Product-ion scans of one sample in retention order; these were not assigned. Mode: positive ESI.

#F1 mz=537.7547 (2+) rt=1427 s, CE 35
strong (>30%): 529.129 750.479
medium (5-30%): 751.428 480.877 519.429 520.617 432.388 325.296 863.526 524.779

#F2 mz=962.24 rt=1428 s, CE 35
strong (>30%): 946.628 897.646
medium (5-30%): 945.394 864.222 703.414 559.990
weak (<5%): 805.291

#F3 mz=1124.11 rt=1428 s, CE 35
strong (>30%): 461.665 593.203
medium (5-30%): 798.611

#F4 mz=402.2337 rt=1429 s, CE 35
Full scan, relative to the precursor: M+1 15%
strong (>30%): 328.147 384.124 385.252 367.180 173.985 310.097
medium (5-30%): 229.103
weak (<5%): 156.965 392.961 351.769

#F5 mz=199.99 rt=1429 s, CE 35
strong (>30%): 158.917
medium (5-30%): 172.082 182.177
weak (<5%): 177.009 183.117 125.081 139.989 127.935 86.085

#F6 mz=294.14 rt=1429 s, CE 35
strong (>30%): 277.112
medium (5-30%): 147.023 276.150 259.084 130.010
weak (<5%): 120.013 165.070 249.021

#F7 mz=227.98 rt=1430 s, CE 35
strong (>30%): 186.926
medium (5-30%): 210.017 219.265 197.974
weak (<5%): 211.044 200.232 114.121

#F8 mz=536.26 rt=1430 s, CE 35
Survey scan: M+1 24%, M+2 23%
strong (>30%): 500.295 322.072 518.244 385.205 304.277
medium (5-30%): 403.006 189.055 286.097 186.994 494.900

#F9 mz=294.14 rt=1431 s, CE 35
strong (>30%): 277.199 147.034
medium (5-30%): 276.234 129.995 259.057
weak (<5%): 120.032 249.203 260.191 165.055

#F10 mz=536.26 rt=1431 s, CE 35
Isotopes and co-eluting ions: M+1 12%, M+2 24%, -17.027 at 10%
strong (>30%): 500.206 322.192 518.273 304.112 385.142
medium (5-30%): 188.962 302.186 403.192 410.952 215.107

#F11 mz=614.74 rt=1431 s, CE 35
strong (>30%): 597.429 539.534 463.268 560.405 541.582 596.397 602.022 441.011 518.840 460.457

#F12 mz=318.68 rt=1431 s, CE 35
strong (>30%): 289.100 270.267 310.209
medium (5-30%): 289.800 247.129 301.094 302.856 228.875 300.082 209.120

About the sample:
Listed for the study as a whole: food metagenome, blank sample
Acquired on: LTQ-FT (Thermo Fisher Scientific)
Sample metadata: organism: food metagenome; food: Pork hum
Dataset: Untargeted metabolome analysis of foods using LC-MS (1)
